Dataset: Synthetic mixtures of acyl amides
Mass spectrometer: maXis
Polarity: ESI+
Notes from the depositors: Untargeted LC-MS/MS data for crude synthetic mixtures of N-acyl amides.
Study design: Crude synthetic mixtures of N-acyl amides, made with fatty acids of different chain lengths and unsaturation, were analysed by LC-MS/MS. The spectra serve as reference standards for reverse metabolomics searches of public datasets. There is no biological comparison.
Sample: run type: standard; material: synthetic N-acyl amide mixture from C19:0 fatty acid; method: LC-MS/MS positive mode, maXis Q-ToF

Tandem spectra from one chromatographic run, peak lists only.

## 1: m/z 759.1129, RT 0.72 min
121.0647, 506
138.0919, 176
540.0025, 62
622.0278, 1000
623.0335, 110
624.0375, 46

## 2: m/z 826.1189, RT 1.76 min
188.0694, 366
189.0760, 62
190.0789, 21
205.0962, 138
206.1009, 22
540.0026, 30
622.0284, 1000
623.0319, 139
624.0377, 32

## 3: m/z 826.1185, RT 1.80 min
188.0702, 359
189.0749, 39
205.0960, 113
622.0285, 1000
623.0298, 125

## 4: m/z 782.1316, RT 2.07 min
144.0812, 1000
145.0836, 130
161.1090, 205
622.0284, 148
623.0300, 21

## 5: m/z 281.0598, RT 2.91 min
123.0788, 26
149.0062, 74
149.0718, 22
151.0236, 31
162.0787, 24
166.0303, 149
167.0324, 43
178.0319, 116
180.0450, 50
193.0428, 350
194.0425, 48
195.0588, 28
201.0500, 23
207.0611, 26
208.0409, 120
209.0507, 22
234.0193, 29
235.0547, 1000
236.0579, 124
237.0579, 90

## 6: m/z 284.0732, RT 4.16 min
108.0445, 303
210.0767, 45
211.0853, 68
255.0769, 1000
256.0801, 161
284.0747, 177

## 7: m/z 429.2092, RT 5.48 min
123.0439, 53
144.0801, 1000
286.1350, 578
287.1309, 89
429.2101, 123

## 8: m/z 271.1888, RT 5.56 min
88.0765, 218
95.0848, 215
97.0665, 129
102.0943, 201
106.0885, 302
230.2472, 159
256.2646, 568
271.1880, 1000

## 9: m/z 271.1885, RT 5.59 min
88.0746, 96
102.0910, 48
137.0909, 39
145.1046, 58
256.2641, 121
271.1875, 1000

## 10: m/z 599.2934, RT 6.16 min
130.0633, 71
137.0565, 49
144.0779, 129
210.1036, 138
255.1207, 48
295.1531, 44
339.1608, 369
340.1632, 72
456.2174, 1000
457.2208, 347
458.2246, 51
482.2313, 164
599.2921, 968

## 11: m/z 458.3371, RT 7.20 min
107.0873, 34
132.0546, 70
160.0483, 231
178.0588, 504
179.0589, 34
321.2729, 55
458.3379, 1000

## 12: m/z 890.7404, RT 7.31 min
110.0719, 35
123.0413, 29
436.3492, 182
437.3563, 59
438.3746, 27
453.2080, 27
455.3957, 1000
456.3983, 269
458.3341, 169
459.3367, 105

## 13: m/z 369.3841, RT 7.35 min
95.0868, 54
109.1007, 28
121.1027, 27
123.0421, 34
123.0811, 52
181.0846, 44
209.0818, 28
281.2882, 34
298.3116, 100
352.3588, 1000
353.3583, 195
354.3662, 34
369.3830, 259

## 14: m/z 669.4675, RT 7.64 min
115.0745, 42
123.0406, 73
137.0622, 56
179.0645, 47
181.0858, 55
195.1020, 45
197.0770, 61
221.1012, 64
251.1251, 70
253.1044, 95
267.1183, 47
293.1390, 57
311.1468, 51
367.1745, 47
536.4339, 47
593.4292, 78
622.4568, 1000
623.4595, 397
624.4582, 126
650.4609, 171
651.4648, 130
667.4653, 47

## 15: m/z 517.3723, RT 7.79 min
76.0218, 20
95.0853, 15
104.9990, 12
109.1002, 19
120.0100, 51
121.1017, 16
122.0271, 191
131.9931, 12
151.9835, 225
153.9991, 30
177.9989, 44
195.0261, 51
241.0317, 333
279.2690, 29
281.2820, 20
298.3096, 13
306.3135, 12
350.3078, 19
354.2794, 13
400.2897, 145
402.3026, 59
517.3715, 1000

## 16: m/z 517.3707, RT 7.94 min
95.0830, 55
122.0256, 321
123.0420, 53
137.0578, 54
151.9834, 268
153.9976, 76
178.0007, 53
195.0269, 94
241.0327, 446
279.2719, 63
350.3051, 78
400.2862, 181
402.3014, 68
517.3671, 1000

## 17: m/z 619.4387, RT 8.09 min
206.9706, 8
253.1021, 7
253.1560, 8
255.1170, 10
319.0887, 10
331.9504, 9
351.9622, 8
353.9481, 10
393.9686, 27
411.9756, 8
413.9753, 17
415.9711, 21
455.9904, 20
457.9783, 8
475.9933, 16
477.9889, 33
502.3158, 8
540.0052, 105
541.0059, 11
558.0193, 41
617.3720, 11
619.4395, 1000

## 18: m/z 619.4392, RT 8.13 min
123.0406, 12
197.0816, 6
267.9397, 8
289.9441, 6
295.1240, 6
331.9551, 8
332.9471, 6
349.9646, 7
351.9609, 8
373.9663, 7
393.9744, 17
395.9678, 6
413.9777, 20
414.9655, 6
415.9753, 6
455.9838, 18
475.9993, 16
477.9905, 38
540.0054, 104
541.0089, 8
558.0189, 33
619.4389, 1000

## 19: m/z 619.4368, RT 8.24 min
123.0417, 49
125.1081, 29
237.1056, 36
269.9399, 34
289.9423, 30
295.1548, 28
311.9443, 28
319.0941, 32
329.9580, 37
331.9529, 98
333.9470, 39
351.9594, 50
393.9716, 90
413.9759, 54
415.9730, 83
455.9841, 114
475.9911, 75
477.9871, 225
540.0053, 465
558.0156, 178
617.3940, 32
619.4393, 1000

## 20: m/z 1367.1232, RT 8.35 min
159.0765, 197
439.3539, 1000
440.3565, 275
441.3591, 39
456.3801, 604
457.3828, 155
458.3838, 27

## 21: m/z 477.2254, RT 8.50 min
91.0530, 32
111.1171, 124
166.0510, 14
171.0052, 33
194.0670, 16
199.1699, 15
279.0636, 661
280.0666, 99
281.0694, 28
389.1730, 182
390.1743, 34
458.2617, 17
474.3498, 29
477.2256, 1000

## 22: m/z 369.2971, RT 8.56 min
123.0408, 32
137.0565, 48
144.0798, 120
179.0702, 37
181.0837, 42
209.0802, 62
209.1177, 41
237.1115, 50
369.2978, 1000

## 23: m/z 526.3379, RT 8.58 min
95.0856, 67
109.1003, 28
123.1183, 30
133.0842, 30
138.0544, 29
154.0497, 34
158.0445, 32
164.0340, 113
181.0831, 50
182.0458, 178
184.0243, 41
200.0553, 476
201.0563, 67
204.0499, 789
205.0520, 87
210.0424, 28
228.0502, 139
246.0611, 1000
247.0663, 111
281.2857, 56
298.3116, 30
526.3410, 75

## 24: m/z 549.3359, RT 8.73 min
195.0346, 30
206.0266, 186
207.0299, 25
210.0213, 64
223.0537, 469
224.0559, 56
234.0223, 33
252.0330, 246
253.0354, 33
269.0596, 1000
270.0623, 144
271.0576, 43

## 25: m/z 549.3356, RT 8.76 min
181.0418, 26
195.0344, 46
206.0273, 201
207.0300, 29
210.0221, 72
223.0536, 575
224.0557, 55
225.0527, 27
234.0231, 41
252.0331, 265
253.0358, 46
254.0299, 20
269.0594, 1000
270.0620, 113
271.0556, 43
546.4067, 29

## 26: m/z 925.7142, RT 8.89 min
136.0755, 326
137.0786, 31
165.0545, 166
182.0812, 1000
183.0847, 107
416.3524, 30
462.3583, 292
463.3618, 103

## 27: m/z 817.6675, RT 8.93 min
123.0437, 26
136.0752, 280
137.0794, 57
165.0550, 213
166.0554, 24
182.0813, 1000
183.0847, 111
462.3580, 204
463.3586, 75

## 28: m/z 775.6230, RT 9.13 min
83.0844, 21
85.1014, 37
90.0548, 924
91.0584, 35
95.0850, 49
97.0999, 23
109.1010, 46
111.1174, 34
123.1159, 38
126.0216, 591
127.0252, 24
137.1325, 30
263.2728, 34
281.2833, 166
282.2872, 39
352.3218, 50
370.3319, 1000
371.3356, 252
372.3389, 36
404.3157, 48
406.2993, 180
407.3036, 51

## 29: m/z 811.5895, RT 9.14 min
126.0216, 1000
127.0238, 33
128.0176, 42
281.2835, 66
406.2990, 484
407.3028, 110
408.3006, 31

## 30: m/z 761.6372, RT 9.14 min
86.0589, 75
97.0988, 35
109.0991, 36
116.0696, 367
118.0927, 36
121.1005, 34
123.1141, 69
126.0221, 205
197.0771, 44
237.1208, 39
281.2821, 56
356.3165, 36
381.1900, 40
382.3315, 1000
383.3400, 187
384.3433, 188
385.3450, 46
392.3131, 335
393.3179, 66
406.3013, 69

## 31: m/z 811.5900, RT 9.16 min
126.0214, 1000
127.0231, 36
128.0179, 46
281.2840, 69
406.2991, 450
407.3016, 109
408.2974, 28

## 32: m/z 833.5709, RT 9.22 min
148.0032, 492
150.0005, 21
426.3586, 37
428.2813, 1000
429.2835, 245
430.2781, 69

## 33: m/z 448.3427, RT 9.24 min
81.0717, 82
85.1017, 44
95.0839, 80
109.1008, 52
122.0610, 38
123.0436, 65
126.0217, 300
139.0382, 542
149.0263, 178
150.0538, 233
151.0396, 1000
152.0415, 141
166.0533, 421
168.0640, 230
298.3125, 128
306.3156, 89
336.3256, 251
337.3314, 69
382.3320, 784
383.3347, 292
445.3060, 56
448.3442, 46

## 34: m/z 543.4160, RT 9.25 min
121.0695, 245
123.0406, 414
123.1166, 312
139.1109, 245
181.0817, 344
183.0663, 284
188.0720, 526
197.0793, 339
202.0834, 240
205.0938, 279
208.0433, 423
219.1158, 252
246.1118, 289
263.1361, 805
280.0178, 339
462.2200, 1000
480.2336, 387
498.2442, 890
499.2374, 308
500.2296, 349
501.2302, 293
540.5319, 255

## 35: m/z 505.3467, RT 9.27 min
149.0054, 84
166.0311, 38
180.0470, 50
208.0423, 1000
209.0444, 130
210.0424, 37
225.0692, 874
226.0714, 109
227.0760, 145
228.0862, 40
445.3693, 35
450.2592, 21
502.3712, 31
503.3753, 84
505.3423, 61

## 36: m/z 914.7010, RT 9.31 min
104.0527, 26
130.0650, 35
146.0601, 23
150.0580, 165
159.0914, 309
160.0949, 34
187.0864, 23
188.0705, 655
189.0739, 83
205.0972, 1000
206.1003, 127
382.3324, 33
430.3356, 77
439.3687, 117
440.3719, 40
467.3638, 44
485.3740, 557
486.3771, 180
487.3807, 29

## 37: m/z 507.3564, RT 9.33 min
97.0644, 35
123.0402, 35
182.0590, 88
193.0829, 42
208.0416, 40
221.1136, 38
227.0776, 260
265.1055, 38
447.2728, 46
504.3839, 52
505.3242, 76
505.4160, 36
505.4480, 40
507.3554, 1000

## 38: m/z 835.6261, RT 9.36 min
104.0519, 146
123.0429, 65
148.0035, 539
150.0580, 1000
151.0605, 112
179.0666, 54
209.0782, 72
237.1150, 51
251.1253, 56
382.3287, 149
396.3467, 97
428.2813, 983
429.2842, 248
430.2812, 62
430.3374, 285
431.3438, 73
437.2086, 52
439.1991, 88
440.3115, 324
441.2115, 70
441.3170, 76
450.2667, 144

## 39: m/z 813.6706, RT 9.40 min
418.3301, 1000
419.3336, 254
420.3439, 150
421.3483, 28

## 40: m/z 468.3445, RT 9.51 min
123.0404, 64
137.0541, 22
139.0714, 20
142.0607, 26
151.0415, 20
153.0516, 21
179.1050, 39
181.0843, 48
188.0684, 214
189.0715, 22
193.0821, 46
195.0975, 28
209.0765, 47
221.0800, 22
221.1145, 31
223.0985, 47
235.1332, 23
237.1077, 65
251.0896, 26
267.1174, 22
277.1419, 22
468.3459, 1000

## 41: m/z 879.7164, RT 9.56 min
434.3622, 740
435.3646, 208
436.3669, 33
468.3459, 1000
469.3497, 294
470.3515, 54

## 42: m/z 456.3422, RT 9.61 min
113.0707, 40
123.0413, 222
123.0786, 49
137.0577, 108
139.0762, 48
159.0748, 123
160.0665, 40
165.0848, 39
181.0831, 66
188.0718, 41
193.0851, 91
207.0974, 58
209.0777, 118
224.1031, 38
237.1121, 48
255.1167, 39
267.1181, 59
271.1146, 45
295.1510, 49
325.1617, 43
327.1451, 46
456.3414, 1000

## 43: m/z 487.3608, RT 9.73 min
123.0388, 37
130.0675, 12
132.0793, 16
137.0586, 12
139.0720, 15
146.0601, 35
159.0912, 102
165.0561, 15
170.0594, 17
177.0900, 15
179.0693, 15
181.0844, 23
188.0703, 264
189.0734, 70
205.0988, 40
207.0972, 15
223.0915, 26
305.1587, 15
485.2534, 13
485.3182, 14
485.3541, 19
487.3612, 1000

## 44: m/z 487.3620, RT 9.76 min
121.0615, 14
123.0407, 40
132.0792, 17
137.0590, 13
144.0795, 22
146.0613, 57
159.0915, 75
165.0507, 13
170.0567, 13
179.0673, 14
188.0712, 241
189.0746, 41
197.0770, 24
205.1000, 39
209.0819, 13
223.0934, 14
237.1136, 23
283.1126, 14
305.1611, 18
485.2307, 14
485.3478, 22
487.3611, 1000

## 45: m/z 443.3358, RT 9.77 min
120.0802, 269
121.0606, 19
123.0422, 19
149.0574, 26
166.0857, 107
177.0867, 18
179.0682, 21
181.0841, 24
183.0658, 24
195.0991, 21
197.0761, 30
209.0817, 37
223.0935, 17
235.1319, 16
237.1097, 27
251.1278, 19
255.1188, 42
295.1512, 18
382.3269, 24
441.2119, 21
441.3159, 22
443.3341, 1000

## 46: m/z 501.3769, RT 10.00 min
123.0412, 45
135.0262, 25
139.0724, 29
179.0675, 54
179.1029, 18
181.0841, 49
193.0830, 24
195.0996, 18
197.0803, 21
220.0774, 17
221.1124, 38
223.0968, 22
237.1113, 45
251.1644, 17
253.1071, 16
253.1410, 18
295.1491, 23
305.1492, 21
369.1982, 21
499.3532, 32
501.3746, 1000

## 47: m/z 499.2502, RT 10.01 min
123.0418, 1000
124.0468, 216
137.0566, 316
177.0881, 256
181.0819, 413
183.0592, 256
195.0993, 592
200.0537, 345
205.0821, 225
209.0809, 479
223.0947, 232
237.1085, 467
251.1260, 271
253.1042, 319
253.1438, 218
255.1193, 262
267.1201, 350
295.1526, 413
327.1607, 233
497.2388, 278
497.2751, 220
497.3796, 240

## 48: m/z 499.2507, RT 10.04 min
123.0405, 1000
137.0592, 236
177.0896, 247
181.0839, 644
195.1008, 575
200.0569, 271
209.0780, 503
223.0937, 283
237.1129, 476
249.1462, 218
253.1073, 245
255.1207, 347
267.1196, 300
281.1338, 250
295.1490, 287
307.1555, 229
311.1433, 229
325.1601, 225
497.2340, 218
497.2760, 361
497.3760, 307
499.2443, 218

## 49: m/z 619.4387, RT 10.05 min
123.0398, 24
137.0562, 21
181.0824, 26
197.0745, 21
211.0914, 18
235.1268, 27
311.1487, 23
313.1587, 28
331.9532, 35
338.3419, 64
351.9632, 20
355.3695, 93
356.3696, 20
455.9806, 28
477.9917, 77
540.0041, 79
541.0160, 23
558.0148, 68
616.5252, 29
617.4258, 36
617.4882, 47
619.4396, 1000

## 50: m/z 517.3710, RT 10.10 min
113.0595, 17
123.0411, 76
137.0564, 49
177.0903, 17
181.0841, 46
195.0981, 31
197.0761, 38
209.0770, 31
211.0945, 23
235.1251, 19
237.1077, 41
255.1244, 37
267.1245, 29
271.1104, 25
295.1558, 26
431.3501, 17
459.3497, 27
515.2504, 18
515.3571, 34
515.4092, 42
515.4447, 60
517.3713, 1000

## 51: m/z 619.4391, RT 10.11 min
123.0396, 51
181.0848, 22
183.0636, 26
197.0785, 36
295.1552, 21
329.1663, 23
331.9529, 22
338.3425, 143
339.3427, 31
355.3686, 220
356.3670, 39
393.9733, 25
413.9799, 23
477.9918, 30
540.0045, 92
558.0229, 33
559.4731, 20
616.4653, 26
617.4205, 34
617.4702, 33
617.5146, 29
619.4382, 1000

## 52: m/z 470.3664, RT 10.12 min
81.0706, 32
86.0967, 37
123.0423, 127
124.0419, 44
127.0591, 43
144.0817, 61
169.0461, 36
173.0623, 545
174.0672, 69
179.1071, 84
181.0838, 136
190.0894, 1000
191.0909, 77
193.0821, 52
197.0773, 67
209.0786, 122
223.0905, 41
235.1301, 32
237.1088, 107
251.1240, 37
267.1237, 41
467.2179, 50

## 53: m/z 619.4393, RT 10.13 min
137.0591, 24
163.0734, 19
181.0826, 27
295.1520, 22
319.1823, 20
323.1508, 26
329.1572, 26
338.3407, 152
339.3441, 35
355.3666, 190
356.3693, 36
393.9699, 19
413.9744, 18
415.9775, 24
455.9867, 36
475.9955, 37
477.9890, 27
540.0063, 122
558.0138, 27
617.4230, 35
617.5168, 27
619.4388, 1000

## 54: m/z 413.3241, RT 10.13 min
86.0969, 33
121.0602, 72
123.0411, 74
138.0668, 38
153.0514, 42
165.0876, 29
195.0986, 27
209.0766, 86
223.0937, 44
237.1079, 27
251.1260, 33
270.2437, 25
323.1585, 29
413.3228, 1000

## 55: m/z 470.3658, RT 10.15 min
123.0416, 616
125.0194, 267
137.0557, 276
144.0839, 185
153.0535, 158
173.0634, 1000
181.0834, 276
190.0903, 859
191.0961, 163
192.0882, 183
195.1015, 303
209.0803, 438
221.1147, 317
223.0928, 365
237.1128, 199
265.1079, 182
267.1147, 188
279.1646, 170
281.1365, 229
283.1166, 161
305.1568, 178
467.1885, 164

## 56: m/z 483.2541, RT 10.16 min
123.0408, 751
137.0569, 405
159.0919, 732
165.0540, 242
179.0669, 236
181.0827, 312
188.0717, 1000
195.1004, 349
205.0961, 338
209.0794, 340
223.0933, 271
235.1286, 305
237.1111, 709
251.1268, 214
253.1033, 310
265.1482, 198
281.1309, 207
295.1501, 233
325.1573, 196
336.1536, 194
481.2541, 347
483.2486, 287

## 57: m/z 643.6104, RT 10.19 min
123.0409, 35
137.0570, 18
164.0824, 16
177.0878, 19
181.0859, 37
193.0854, 32
195.0985, 32
197.0783, 35
209.0796, 31
223.0951, 16
237.1143, 19
255.1241, 16
267.1212, 38
277.1453, 19
311.1565, 21
325.1612, 21
329.1545, 22
343.1671, 18
585.5486, 15
641.5100, 26
641.5876, 40
643.6125, 1000

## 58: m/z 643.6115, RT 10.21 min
121.0621, 13
123.0399, 38
137.0578, 13
139.0704, 11
153.0530, 13
181.0821, 19
197.0775, 30
209.0773, 15
211.0930, 15
223.0958, 11
235.1343, 12
251.1263, 14
267.1202, 18
293.1383, 14
313.1607, 11
323.1443, 14
329.1646, 17
341.1553, 25
353.1541, 12
641.5225, 32
641.5915, 35
643.6116, 1000

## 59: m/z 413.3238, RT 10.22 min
111.0798, 29
132.1024, 26
181.0845, 37
183.0625, 26
185.1183, 38
193.0816, 29
197.0802, 24
209.0791, 58
223.0944, 51
224.1024, 25
237.1069, 42
267.1150, 28
297.1330, 25
411.1578, 27
411.1923, 31
411.3116, 32
413.3236, 1000

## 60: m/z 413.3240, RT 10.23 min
86.0949, 28
123.0413, 111
132.1039, 33
179.0678, 24
181.0844, 28
193.0852, 27
195.1035, 26
197.0790, 41
209.0782, 105
223.0955, 34
267.1320, 24
411.2373, 36
413.3250, 1000

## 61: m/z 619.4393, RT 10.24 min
123.0425, 59
137.0542, 18
179.0690, 30
181.0834, 28
193.0838, 20
281.1402, 17
295.1547, 20
338.3418, 398
339.3459, 76
355.3679, 591
356.3713, 113
369.1913, 17
395.9658, 18
413.9779, 16
477.9890, 63
540.0078, 105
558.0168, 37
616.5070, 27
617.4105, 21
617.4475, 24
617.5023, 43
619.4385, 1000

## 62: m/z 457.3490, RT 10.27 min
113.0715, 19
121.0611, 26
123.0430, 29
137.0605, 25
165.0500, 19
179.0623, 18
181.0840, 32
193.0819, 47
197.0775, 39
209.0807, 93
211.0964, 23
238.1091, 24
253.1058, 23
255.1272, 40
261.1376, 21
269.1382, 21
295.1503, 19
325.1641, 19
454.3592, 20
455.2395, 24
455.3404, 21
457.3500, 1000

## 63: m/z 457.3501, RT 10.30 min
121.0614, 29
123.0407, 93
124.0456, 18
137.0560, 62
181.0855, 44
183.0625, 31
193.1249, 19
197.0788, 42
207.1030, 19
209.0806, 40
211.0911, 24
223.0956, 24
237.1072, 25
251.0974, 21
253.1449, 29
255.1198, 33
265.1380, 23
267.1225, 40
325.1600, 21
455.2675, 19
455.3313, 18
457.3516, 1000
